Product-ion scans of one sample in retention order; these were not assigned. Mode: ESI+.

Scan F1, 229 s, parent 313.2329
105.0348   3062, 133.0672   996, 147.1141   1403, 149.0601   10000, 150.0613   1660, 153.0261   959, 190.0855   996, 193.1565   1328, 209.1160   2842, 210.1221   1292, 211.1675   1550, 219.1417   1292, 222.1527   996, 235.0939   996, 247.1715   1550, 275.1983   1107, 293.2104   1587, 311.1808   1255

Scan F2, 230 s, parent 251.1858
99.0439   7717, 123.0438   5427, 151.0770   5714, 152.0610   8858, 158.1249   6288, 161.0940   10000, 162.1380   6001, 163.0761   5427, 173.0112   5714, 188.0596   6856, 195.0908   6569, 198.0122   6001, 211.1090   6288, 215.0184   5427, 231.1142   5427, 231.1414   6569, 233.1195   5714, 249.1424   9713

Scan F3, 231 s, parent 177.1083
104.9979   432, 105.0330   10000, 105.0668   562, 106.0360   994, 107.0699   497, 119.0801   562, 123.0439   1361, 129.0226   2203, 133.0237   475, 133.1017   842, 134.1060   432, 143.0722   432, 147.0316   1274, 160.9917   670, 161.0560   562, 165.0409   475, 170.0499   626, 175.1499   518

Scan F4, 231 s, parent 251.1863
105.0355   4791, 115.0777   4167, 123.0422   3958, 128.1096   4167, 137.0626   4167, 155.0844   3958, 171.1213   4582, 179.1047   3958, 181.0318   4376, 191.1013   3958, 197.0076   4582, 207.1440   3958, 215.0155   5000, 223.0813   5831, 231.1400   4376, 233.0923   5000, 233.1490   8122, 249.1486   10000

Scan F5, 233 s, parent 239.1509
105.0334   5024, 105.0760   117, 106.0354   425, 109.0625   215, 124.0466   103, 126.1548   117, 138.1355   121, 138.9897   121, 153.0902   107, 163.0753   10000, 164.0781   1149, 165.0774   140, 191.0519   107, 209.0918   103, 219.1021   112, 221.0548   117, 222.1084   107, 237.1044   112

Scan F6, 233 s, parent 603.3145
94.0777   595, 112.0773   555, 151.0429   513, 158.0750   513, 181.0480   760, 185.0237   575, 198.0571   616, 205.0632   595, 261.1091   1191, 262.1127   616, 365.1352   10000, 365.1955   739, 366.1372   3511, 367.1400   842, 426.2031   575, 484.6726   575, 580.3020   595, 600.3420   822

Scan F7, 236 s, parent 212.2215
104.9449   2212, 105.0330   7500, 105.0630   2212, 107.0473   2309, 115.0712   2019, 119.0850   2597, 129.0543   3367, 133.0997   4326, 134.0714   2019, 135.1256   2019, 149.0596   10000, 150.0637   4424, 153.0605   2019, 170.0737   2403, 175.1137   2116, 175.1507   4712, 196.1086   2693, 201.0877   2884

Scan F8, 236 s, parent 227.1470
100.0715   3622, 105.0317   8274, 113.0644   3622, 119.0856   3448, 123.0817   3448, 136.9880   3622, 137.0555   3965, 139.0763   3622, 149.0589   10000, 155.1066   4656, 178.9989   3965, 183.0867   4137, 192.2105   3793, 204.0847   3965, 210.1163   3793, 215.0883   4311, 225.1117   3622, 225.1499   4311

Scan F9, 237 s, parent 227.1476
105.0346   5132, 117.9341   2213, 123.0453   1947, 123.0872   3009, 132.9641   2035, 139.0529   2477, 149.0602   10000, 149.0925   4248, 149.1306   2213, 150.0606   2213, 151.1126   3538, 152.1027   2213, 167.1083   2300, 169.0511   2124, 173.0819   2035, 193.1555   2477, 209.1530   2389, 225.1089   3982

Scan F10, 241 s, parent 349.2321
95.0849   5999, 99.0419   6747, 103.0571   7498, 119.0726   6747, 125.0895   6251, 131.0884   6499, 133.0998   6499, 136.0834   5999, 177.1152   7002, 207.1497   6499, 227.1983   6747, 228.0947   9752, 235.1671   6499, 242.1612   7002, 279.1406   6499, 293.1830   6251, 308.1404   6251, 347.1822   10000

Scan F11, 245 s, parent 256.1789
91.0552   204, 95.0870   219, 105.0324   2595, 110.9769   180, 117.0053   180, 117.0898   713, 123.0455   384, 148.0424   196, 148.1004   180, 161.0032   212, 163.0754   10000, 164.0787   1050, 180.1020   212, 197.0829   517, 200.0684   219, 236.0491   212, 239.1267   407, 245.0971   188

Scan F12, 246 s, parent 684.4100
111.0437   4321, 155.0698   10000, 173.0809   3628, 217.1073   4417, 261.1335   1760, 323.1678   1796, 345.1532   1565, 353.1357   1311, 353.2279   3677, 433.2068   8716, 434.2105   2100, 451.2184   1942, 539.2646   1783, 561.2533   2634, 649.3022   7246, 650.3087   3083, 667.3195   2148, 668.3194   1395

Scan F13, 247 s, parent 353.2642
119.0010   2201, 123.0100   1509, 136.0517   1509, 139.0060   1509, 145.0166   1635, 155.0712   3773, 163.0253   1509, 177.0887   1635, 199.0671   1509, 236.0783   3143, 245.0823   1572, 278.1075   2831, 289.1141   10000, 300.1023   4088, 320.3351   1572, 322.1132   3333, 323.0858   1698, 351.2114   3143

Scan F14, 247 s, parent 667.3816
111.0426   2073, 127.0766   1332, 155.0703   6323, 156.0740   1180, 173.0808   3857, 217.1075   6611, 235.1156   1195, 261.1343   2224, 323.1685   2300, 353.2212   1241, 389.1803   1846, 433.2060   10000, 434.2060   2330, 477.2285   1256, 561.2556   1332, 605.2814   1332, 649.3069   6670, 650.3087   2466

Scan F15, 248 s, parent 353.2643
109.1039   1930, 119.0184   1930, 123.1159   1930, 145.0362   1930, 147.0666   2368, 177.0888   2018, 198.0346   2018, 215.1759   2105, 239.1262   3510, 254.1092   2193, 273.1832   2545, 279.1904   2018, 288.1044   2018, 289.1094   7457, 300.0977   3597, 322.1134   2193, 351.1703   2105, 351.2142   10000

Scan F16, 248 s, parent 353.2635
92.0655   2771, 93.0698   2771, 115.0542   3254, 121.0640   2652, 123.1181   2652, 129.0702   2652, 149.0554   5666, 165.0882   2892, 169.0873   2652, 177.0941   2652, 225.0934   2652, 236.0767   3254, 242.1025   2771, 251.1796   2892, 303.2285   3014, 309.1850   3014, 351.1777   6147, 351.2111   10000

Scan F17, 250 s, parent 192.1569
91.0558   2326, 95.0871   1337, 105.0311   2383, 105.0672   1279, 109.0998   1453, 118.0685   1801, 119.0489   10000, 120.0564   2326, 132.0463   1395, 133.1007   1337, 135.0795   1453, 145.0673   1337, 161.0613   2617, 165.0806   1511, 174.9363   1395, 176.0927   1453, 185.0994   1337, 187.2236   1511

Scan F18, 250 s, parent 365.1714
105.0672   5087, 113.0962   4385, 123.0784   4209, 143.0841   4035, 181.0805   4035, 183.1003   4209, 216.0810   5962, 217.1579   4035, 223.0932   10000, 259.1610   4385, 266.1341   4736, 271.0971   4559, 287.1906   4035, 323.0741   4035, 328.1761   4035, 363.1353   5087, 363.1789   7716, 363.2085   6139

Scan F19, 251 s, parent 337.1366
103.0733   2954, 105.0366   2728, 105.0712   2500, 136.0193   2841, 149.0595   6252, 158.0674   2500, 173.0819   3183, 181.0425   2613, 217.1169   2500, 221.9572   3070, 246.1099   2613, 251.1197   2841, 277.1543   2500, 285.1509   3183, 306.0846   3183, 321.0616   2500, 335.1834   7161, 335.2145   10000

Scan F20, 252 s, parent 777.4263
145.0649   6741, 148.0860   10000, 153.0926   7210, 155.0844   7670, 173.1081   7437, 191.0847   9767, 265.1385   8369, 283.1078   6511, 343.1582   6741, 381.7209   6741, 425.5011   6741, 443.5211   6511, 448.6613   6511, 456.7839   8835, 476.2936   7210, 673.3986   9301, 747.7019   6741, 774.3864   8602

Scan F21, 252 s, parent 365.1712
117.0698   5501, 126.0967   5501, 135.0841   6250, 157.0589   5749, 172.0789   5248, 181.0104   6002, 181.1227   5749, 183.1003   6498, 199.1021   5248, 208.0063   5501, 247.1059   5749, 251.1165   10000, 266.1437   6751, 279.0642   5501, 331.1725   6002, 347.1348   9504, 361.2206   5749, 363.2127   8249

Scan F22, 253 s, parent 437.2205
105.0698   879, 119.0849   950, 129.0679   1473, 134.0806   665, 142.0767   903, 169.0813   618, 175.1095   855, 185.1372   618, 206.1635   665, 226.0928   832, 235.1337   2114, 277.1145   641, 293.1345   784, 317.1338   2755, 377.1556   10000, 378.1594   1425, 379.1637   737, 435.2679   2921

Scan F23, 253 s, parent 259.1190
105.0345   6999, 107.0431   6999, 109.0997   8001, 135.0817   7331, 135.1187   8330, 137.0578   6999, 143.9964   6999, 159.9654   7331, 163.0735   7331, 164.0771   9665, 195.1658   8665, 217.0817   7331, 220.0624   7331, 233.0467   8665, 244.0865   10000, 257.0176   8330, 257.1674   8330, 257.2567   8001

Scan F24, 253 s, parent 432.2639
97.1024   979, 125.0939   944, 129.0715   1049, 175.1098   1399, 227.1242   1888, 235.1320   9648, 236.1357   2273, 245.1370   1714, 268.1260   1014, 295.1541   10000, 296.0958   979, 296.1587   1189, 313.1623   1119, 326.1333   944, 351.6857   1049, 354.0911   1084, 417.7683   944, 430.2386   1364

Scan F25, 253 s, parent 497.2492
131.0870   432, 145.0960   401, 171.1151   601, 199.0745   447, 241.1151   508, 250.1124   416, 253.1529   401, 259.0945   10000, 260.0963   2126, 261.1087   7319, 262.1146   693, 267.1177   570, 293.1753   401, 356.1594   401, 367.1716   416, 417.1590   508, 428.2370   416, 495.2292   693

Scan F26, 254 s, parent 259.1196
119.0856   6081, 123.0850   4314, 136.0795   4314, 137.0580   4314, 163.0784   6866, 164.0788   6866, 168.0830   4901, 174.0668   5294, 183.0841   5099, 183.1164   4901, 192.0754   4901, 209.0624   5884, 217.0826   10000, 221.1551   7843, 236.0002   5294, 236.0984   4512, 245.0669   4512, 246.1379   4512

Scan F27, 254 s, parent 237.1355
95.0870   467, 97.0632   934, 105.0332   5103, 106.0364   757, 115.0752   773, 116.0780   628, 125.0965   644, 135.0784   403, 163.0748   10000, 164.0782   999, 172.1424   499, 190.0965   370, 191.0407   515, 199.1346   547, 209.0477   1095, 217.1404   435, 218.1111   386, 218.1476   467

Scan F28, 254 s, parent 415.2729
125.0948   6598, 133.1027   7998, 145.1046   5998, 154.0930   5000, 171.1010   7998, 175.1124   5198, 181.0692   4799, 189.1115   6999, 207.1325   5198, 212.1358   5000, 221.1551   10000, 227.1274   9598, 253.1402   5000, 295.1624   7200, 308.1578   8399, 310.1100   5000, 377.2582   7797, 397.2169   8795

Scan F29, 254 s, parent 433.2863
125.0928   1268, 171.0980   1475, 189.1118   767, 199.1310   2183, 217.1433   2715, 227.1286   6694, 233.0800   826, 239.1254   3333, 245.1361   10000, 246.1417   797, 247.1434   797, 293.1378   1091, 301.0958   797, 377.1699   944, 397.2213   3040, 415.2334   5132, 416.2361   1445, 417.2442   1091

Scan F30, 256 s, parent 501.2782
108.0813   585, 146.0941   564, 147.1004   501, 175.0914   585, 200.1050   856, 207.1383   585, 251.0756   543, 253.8684   668, 261.1089   10000, 262.1155   1566, 265.1425   919, 267.1437   772, 272.1358   585, 295.1966   793, 337.1024   1566, 349.1919   606, 414.2200   668, 498.2029   793

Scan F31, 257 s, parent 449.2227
105.0672   5682, 177.0861   5682, 195.0995   5682, 203.1428   6136, 205.0773   5682, 218.0613   5455, 223.9671   5909, 231.0658   9545, 252.3058   6594, 265.0517   5455, 287.2141   6594, 292.1379   6364, 309.0766   5909, 311.1424   5682, 329.1710   5909, 393.2352   5455, 433.2047   10000, 447.2699   7958

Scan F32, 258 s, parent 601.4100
89.9015   961, 107.0483   7231, 146.0916   1000, 180.0592   1115, 189.1243   2000, 261.1079   3384, 283.1681   8770, 284.1738   3115, 293.1991   1115, 337.1003   1000, 338.1159   1270, 363.1692   1384, 365.1372   10000, 366.1403   2039, 406.8916   1077, 435.4138   1230, 481.2444   1038, 572.1017   1230

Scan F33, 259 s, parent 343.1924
105.0325   8091, 126.0988   1079, 159.0663   1038, 160.9956   996, 163.0751   10000, 164.0788   5396, 175.1150   955, 189.1628   955, 202.1294   955, 209.1519   1453, 238.2168   996, 253.0990   955, 295.1805   1121, 296.1993   1453, 307.1804   1038, 309.2182   1868, 325.1859   996, 329.1960   1079

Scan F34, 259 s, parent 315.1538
93.0736   828, 105.0332   4690, 107.0883   931, 109.0685   897, 113.0929   793, 149.0594   10000, 168.1319   897, 171.0953   1345, 189.0835   828, 189.1142   897, 211.0020   862, 212.1155   1172, 217.1040   1069, 263.2161   828, 275.1254   1000, 277.1789   897, 277.2181   1483, 281.2139   931

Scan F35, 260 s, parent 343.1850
105.0334   5986, 106.0367   1057, 125.0517   845, 133.0512   880, 148.1198   880, 163.0745   10000, 164.0790   1831, 186.0609   880, 189.0972   986, 199.0861   951, 208.0808   1127, 217.0670   880, 237.1000   1936, 254.1282   1197, 283.1111   951, 296.1926   1057, 307.1853   1057, 328.1544   880

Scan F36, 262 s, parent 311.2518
99.0761   956, 107.0485   1550, 139.1102   982, 153.0919   1060, 155.1052   1240, 163.1129   1085, 165.1246   1602, 167.1023   956, 171.0993   1008, 177.1245   1163, 195.1378   1060, 247.2026   1344, 265.1024   982, 275.1996   2249, 276.2011   1370, 292.2004   1033, 293.2111   10000, 294.2161   2377

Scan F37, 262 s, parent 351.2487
95.0851   2252, 117.0354   1892, 123.0431   2252, 124.9983   2523, 145.0505   1892, 167.1074   1802, 202.1097   2252, 205.1228   1892, 211.1610   2073, 227.0754   1983, 235.1336   1892, 247.1277   1983, 264.1622   2613, 320.1572   2163, 320.1963   2073, 333.2708   2434, 337.1076   1892, 349.1956   10000

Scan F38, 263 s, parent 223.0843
119.0813   1469, 149.1330   1538, 161.9507   1818, 166.0809   1748, 171.0189   1818, 172.0710   2028, 178.0372   1538, 179.1080   1958, 183.0599   1748, 189.1273   1538, 191.0902   2028, 205.0943   1958, 207.0329   10000, 209.0097   2517, 209.0350   1538, 219.0548   1678, 221.1965   1609, 223.0805   2937

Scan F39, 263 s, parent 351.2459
105.0314   3929, 125.0583   4286, 125.0961   4108, 147.0811   4286, 190.8401   4286, 194.1228   3929, 202.0588   5000, 209.1347   4643, 215.0125   4643, 247.0590   4465, 262.1914   4286, 267.1242   5000, 278.2144   4286, 323.1454   4286, 333.1764   6610, 333.2018   4286, 349.1547   4822, 349.1969   10000

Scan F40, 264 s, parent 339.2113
119.0878   587, 156.1161   519, 191.1122   519, 205.1314   542, 207.1468   542, 239.9694   519, 245.1563   519, 267.1974   767, 269.1983   564, 301.1442   632, 303.1799   609, 305.1808   564, 315.1570   564, 316.1497   609, 319.1796   519, 331.2196   542, 337.1049   10000, 337.1912   858

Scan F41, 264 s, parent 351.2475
109.0998   3291, 110.1031   3036, 147.1149   2784, 149.0594   4177, 150.0279   3416, 151.0966   3036, 155.1091   2784, 161.9937   3164, 211.1264   2911, 228.0023   2911, 235.1359   3164, 240.0988   2911, 253.1055   3036, 317.1297   2911, 332.0669   3164, 333.2092   3923, 349.1701   3670, 349.2000   10000

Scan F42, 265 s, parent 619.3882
124.0809   10000, 133.0855   3389, 146.0959   3897, 155.0987   7372, 168.1052   5847, 175.1012   4150, 177.1112   8136, 199.1245   4404, 221.1381   3811, 263.1453   3220, 265.1627   4236, 267.1113   3304, 337.1041   3389, 365.1127   3389, 381.2209   3050, 457.2779   4150, 459.2536   2964, 617.3514   6100

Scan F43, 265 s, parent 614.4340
97.0613   629, 102.0725   1236, 133.0852   787, 163.0620   2427, 177.1112   899, 219.1078   674, 221.1285   809, 255.2313   10000, 256.2354   2405, 257.2376   831, 273.2412   2292, 273.2884   787, 274.2403   922, 325.1089   854, 375.1686   652, 435.2899   809, 481.2184   652, 517.3099   989

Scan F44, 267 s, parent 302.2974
109.1018   751, 111.0670   781, 157.0542   841, 167.1090   841, 182.0793   751, 197.1207   901, 234.2212   721, 243.1710   811, 247.1678   871, 251.1973   991, 254.0934   751, 266.2472   10000, 267.2454   2732, 268.1629   721, 268.2564   901, 284.2557   2072, 285.1791   721, 300.1617   721

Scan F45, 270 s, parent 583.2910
105.0326   4178, 124.0820   10000, 131.0817   4475, 133.0870   4475, 175.0837   4327, 177.1113   8951, 196.1005   4178, 221.1362   4924, 261.1153   5818, 270.8420   4178, 283.1314   6413, 365.1312   9249, 415.4677   4924, 463.2007   6413, 562.0363   4475, 580.3589   6564, 581.2625   4924, 581.3644   8058

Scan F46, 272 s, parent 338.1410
147.0547   5640, 155.0820   5897, 169.1210   5640, 181.1229   5388, 199.0602   6925, 219.9977   6154, 230.7397   6411, 237.1442   5640, 238.0637   5640, 239.2094   5388, 251.1293   5388, 279.0212   6668, 287.1267   5640, 287.1638   6411, 305.1736   6668, 319.2260   10000, 322.1957   6411, 335.2960   5388

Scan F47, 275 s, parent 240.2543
95.0929   696, 101.9520   724, 105.0323   6462, 106.0361   1143, 117.0721   696, 117.0893   752, 121.0990   585, 123.1182   669, 141.0885   613, 149.0943   696, 153.0484   780, 163.0255   641, 163.0734   10000, 164.0805   1505, 183.1727   613, 193.1601   669, 205.1216   780, 205.1572   1087

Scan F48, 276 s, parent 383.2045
107.0473   5077, 113.0709   4000, 121.1023   6000, 176.0453   3540, 181.0829   3540, 190.1171   3540, 215.1935   4463, 241.1353   3691, 253.1422   4309, 263.0681   4000, 264.0881   3846, 277.1544   3691, 312.2484   4154, 323.1480   8309, 324.1460   4769, 367.2507   3846, 381.1925   10000, 381.2332   8463

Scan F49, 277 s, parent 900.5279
111.0437   4292, 125.0614   2264, 155.0706   10000, 173.0811   4717, 174.0867   1980, 217.1072   4243, 261.1376   2783, 345.1482   2547, 389.1818   2312, 433.2095   3772, 451.2139   2217, 473.2018   2500, 601.2359   2264, 649.3057   3772, 651.3071   2641, 865.4121   4480, 866.4145   2783, 885.4227   2027

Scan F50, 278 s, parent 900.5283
105.0671   2478, 128.0623   2563, 155.0685   10000, 173.0810   3161, 217.1085   2735, 235.1177   3589, 261.1335   3076, 369.8959   2563, 389.1840   3417, 390.1780   2650, 433.2017   6665, 434.2144   2735, 605.2964   3417, 649.2996   3248, 664.9177   2650, 777.3379   2735, 865.4177   3761, 866.4043   2907

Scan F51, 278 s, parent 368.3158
140.1054   1067, 141.1098   1156, 184.0973   1200, 198.1299   1200, 209.1551   1156, 229.1839   1022, 252.1134   1777, 254.1063   1377, 263.1584   1111, 268.1914   1156, 287.1335   1333, 326.6509   1111, 330.1207   1111, 350.2650   10000, 351.2121   1467, 351.2769   1377, 352.6935   1067, 366.1406   4001

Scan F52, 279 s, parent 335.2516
103.0512   7029, 105.0329   8379, 119.0857   9193, 123.0454   6486, 125.0184   5946, 125.0986   6218, 130.0628   5946, 142.1012   6486, 149.0617   10000, 149.1016   7564, 150.0656   6486, 153.1296   7029, 199.0854   6486, 215.0701   6757, 220.1304   6757, 265.0908   6486, 297.2238   6757, 333.1620   9729

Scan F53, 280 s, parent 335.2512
99.9324   4073, 105.0360   7036, 106.0363   4631, 131.0884   4073, 149.0581   10000, 150.0658   8520, 159.0037   4631, 161.0915   4631, 180.1447   4444, 190.1130   4073, 209.0169   4073, 224.1279   5369, 237.0859   4444, 245.1373   5369, 273.0780   5369, 316.1461   4260, 333.1658   6853, 333.1983   8520

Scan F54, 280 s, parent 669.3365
125.0951   4322, 131.0816   5187, 157.1015   3457, 169.1003   9509, 190.1240   3457, 227.1385   4938, 231.1142   3334, 259.0458   3334, 283.1847   3334, 289.1685   5187, 353.2019   10000, 369.1618   3209, 419.2531   3334, 429.1757   3209, 463.2532   3209, 553.3070   3704, 576.3472   3209, 667.3582   4074

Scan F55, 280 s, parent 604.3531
98.0097   1044, 127.0765   1044, 133.0879   1004, 169.1002   1124, 209.1405   1165, 227.1405   1285, 261.1099   3936, 271.1331   1044, 287.1629   1566, 289.1718   1044, 295.0713   1124, 315.1900   1085, 337.1026   1044, 365.1346   10000, 366.1451   2008, 369.1636   1326, 425.3412   1085, 527.2528   2008

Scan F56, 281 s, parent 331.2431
97.1003   692, 105.0329   1136, 125.0966   2128, 143.1072   909, 144.1061   444, 149.0596   7363, 150.0632   1509, 153.0922   609, 171.1018   10000, 172.1035   858, 177.1664   630, 189.1118   5205, 190.1123   703, 277.2131   609, 279.1926   1581, 280.1994   486, 301.1386   424, 313.2029   692

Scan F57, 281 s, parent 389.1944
129.0204   5273, 132.9962   4181, 142.1224   4181, 148.1198   4000, 149.0244   4181, 150.0255   3816, 160.9881   4727, 165.0039   4543, 197.0816   4000, 207.1383   4181, 249.1825   4000, 284.2582   10000, 293.1788   4181, 297.1859   4181, 305.1809   5816, 334.2507   4000, 339.1223   4908, 387.1594   4543

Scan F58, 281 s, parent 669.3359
105.0694   5939, 129.0700   6251, 141.0695   6092, 154.0758   10000, 161.1067   4373, 216.1395   4217, 221.1256   4532, 227.1438   4373, 243.1431   4844, 253.0739   4373, 288.1724   4217, 335.2157   6875, 353.1936   8905, 495.0383   5156, 515.2814   5000, 609.2569   5939, 667.2656   4532, 667.3680   6092

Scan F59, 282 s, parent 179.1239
91.1160   2390, 105.0369   3452, 106.0396   1859, 114.1156   1947, 120.9568   1859, 123.0431   9912, 123.0762   2036, 124.0492   2921, 130.0773   2301, 146.0737   2301, 153.0951   1859, 154.0758   1947, 157.0667   1947, 160.0787   2124, 161.0958   10000, 162.1046   1947, 165.0653   2301, 173.0437   1859

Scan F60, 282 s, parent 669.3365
135.0818   8885, 169.1018   6001, 177.1100   9778, 183.1192   10000, 195.1187   6445, 209.1360   6001, 221.0458   6667, 221.1330   5779, 265.1467   6223, 309.1571   8885, 337.1058   6889, 347.1811   7998, 351.2197   6223, 353.1677   6001, 353.2198   9329, 494.7155   7110, 549.2077   7554, 667.3723   6445

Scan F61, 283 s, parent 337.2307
105.0713   2527, 119.0835   2746, 155.0894   2308, 159.1192   2638, 178.0931   2417, 195.0993   2746, 198.0403   3405, 205.1229   2638, 224.2470   2857, 230.1118   2967, 239.8278   2527, 293.2197   2527, 296.0303   2417, 304.1329   2527, 312.0972   2527, 316.1392   2417, 335.1808   4066, 335.2199   10000

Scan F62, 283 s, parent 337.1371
149.0627   2586, 157.1015   2940, 173.0270   2352, 186.0420   3174, 189.0836   2940, 189.1082   2940, 205.2511   2470, 219.1756   2705, 235.1276   2940, 263.1260   2352, 268.1229   2352, 293.1721   2940, 293.2231   2586, 314.0427   2705, 320.2178   2705, 335.0993   2705, 335.1539   2586, 335.2154   10000

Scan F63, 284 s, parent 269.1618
133.1012   2348, 137.0625   2450, 151.1076   2654, 151.1455   4391, 167.0688   2757, 173.0506   2348, 189.1657   3164, 190.9820   4082, 197.0147   2959, 208.1009   2450, 210.1222   2450, 230.1299   2959, 235.1703   2552, 237.1839   4286, 249.1463   3368, 251.1954   3266, 253.1537   2552, 267.1572   10000

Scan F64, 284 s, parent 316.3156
105.0322   2341, 133.0283   723, 149.0591   10000, 150.0650   1359, 161.1294   693, 176.9989   693, 179.1800   693, 184.1061   693, 215.0593   809, 215.2226   838, 250.2564   1705, 251.2529   809, 263.1873   723, 263.2398   1503, 279.2359   983, 280.2623   4451, 281.2679   2052, 282.2754   1272

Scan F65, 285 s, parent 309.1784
102.0484   6225, 107.0509   8154, 115.0576   5787, 131.0510   5524, 137.0583   6051, 147.0434   8855, 161.0581   9819, 162.0664   9736, 163.0727   5610, 178.0763   6488, 185.0939   8945, 235.0772   10000, 255.1021   5874, 275.2067   5173, 277.1209   6839, 289.1807   9118, 291.1978   4910, 307.1877   5610

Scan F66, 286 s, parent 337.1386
95.0502   2988, 109.0292   3507, 109.0645   2858, 137.0625   3246, 155.0720   3507, 173.0636   3377, 179.0655   3377, 202.1296   3377, 211.1525   2597, 224.0148   3246, 230.1299   3246, 232.0704   2727, 261.1824   2988, 279.1805   3246, 293.2299   2858, 335.1320   3246, 335.1803   6362, 335.2156   10000

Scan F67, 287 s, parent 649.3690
111.0431   6180, 113.0622   1492, 127.0749   1881, 133.0893   1463, 155.0698   10000, 156.0762   1523, 173.0805   3581, 217.1078   1881, 218.1132   1343, 335.2267   895, 337.1053   2747, 338.1081   1075, 433.2072   955, 449.6601   985, 605.2756   1254, 606.2805   985, 606.3238   926, 607.2838   1015

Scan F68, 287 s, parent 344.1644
105.0335   2419, 109.1011   898, 111.0432   1172, 127.0743   848, 133.1034   1122, 137.0602   1072, 155.0731   2094, 155.1067   1247, 163.0747   10000, 164.0789   1397, 181.0604   1222, 240.2298   1197, 251.0798   3117, 254.2504   998, 273.0635   2617, 291.0804   1222, 307.2002   873, 310.1998   923

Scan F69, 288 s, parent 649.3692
102.0685   703, 111.0451   2238, 113.0579   1535, 127.0757   1343, 137.0605   981, 147.0769   1407, 155.0700   10000, 156.0727   2558, 173.0796   1513, 199.0987   831, 217.1049   3069, 261.1346   725, 276.1590   725, 337.0997   4092, 365.1348   1130, 605.2809   1790, 606.2838   1300, 647.3859   831

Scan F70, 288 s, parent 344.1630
105.0325   5039, 110.9204   627, 113.0594   652, 145.0156   1384, 147.0860   809, 151.1025   679, 163.0748   10000, 164.0772   1958, 172.0555   679, 189.1110   627, 211.0959   1254, 214.1244   757, 251.0794   1279, 252.2472   705, 273.0685   887, 274.0648   731, 327.2153   1071, 333.1586   627

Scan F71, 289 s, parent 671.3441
102.0709   999, 131.0935   999, 143.0865   965, 163.0750   965, 202.1070   999, 209.1349   1551, 259.1660   930, 342.8859   1034, 377.7535   1137, 389.0005   999, 540.2799   999, 590.7664   1068, 609.2525   1068, 650.3054   1448, 651.2981   1034, 651.3150   1241, 668.3234   965, 669.2715   10000

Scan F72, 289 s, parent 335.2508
111.0461   4036, 114.0137   4036, 119.0553   4036, 128.1165   4385, 149.0588   4561, 149.1016   4036, 150.0641   10000, 168.1373   4385, 209.1176   4036, 225.1143   4209, 228.1015   5264, 233.1045   4036, 243.0564   4209, 246.1287   4561, 263.1713   4209, 288.2288   6489, 290.1771   4209, 333.1984   8945

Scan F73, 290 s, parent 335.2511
99.0815   2329, 106.0326   2329, 120.9131   2329, 149.0600   3785, 150.0640   5144, 163.0752   2329, 183.1326   3593, 237.2238   2621, 257.9813   2329, 279.2370   2329, 288.8610   2329, 293.1755   3009, 298.2610   2524, 311.1390   2427, 316.2885   4563, 317.2123   2719, 319.1916   3785, 333.2043   10000

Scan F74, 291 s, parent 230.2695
105.0020   6341, 130.0661   4634, 130.1218   6341, 139.0718   4634, 149.0593   8050, 149.0919   5855, 150.0604   4880, 150.1401   5123, 156.9920   4880, 164.0731   4880, 168.9995   5369, 171.8391   7319, 173.0820   4634, 195.1374   10000, 212.2325   6587, 213.2379   5123, 215.0186   6587, 220.1157   4880

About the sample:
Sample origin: Homo sapiens
Mass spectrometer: maXis
Material: skin swab
Project: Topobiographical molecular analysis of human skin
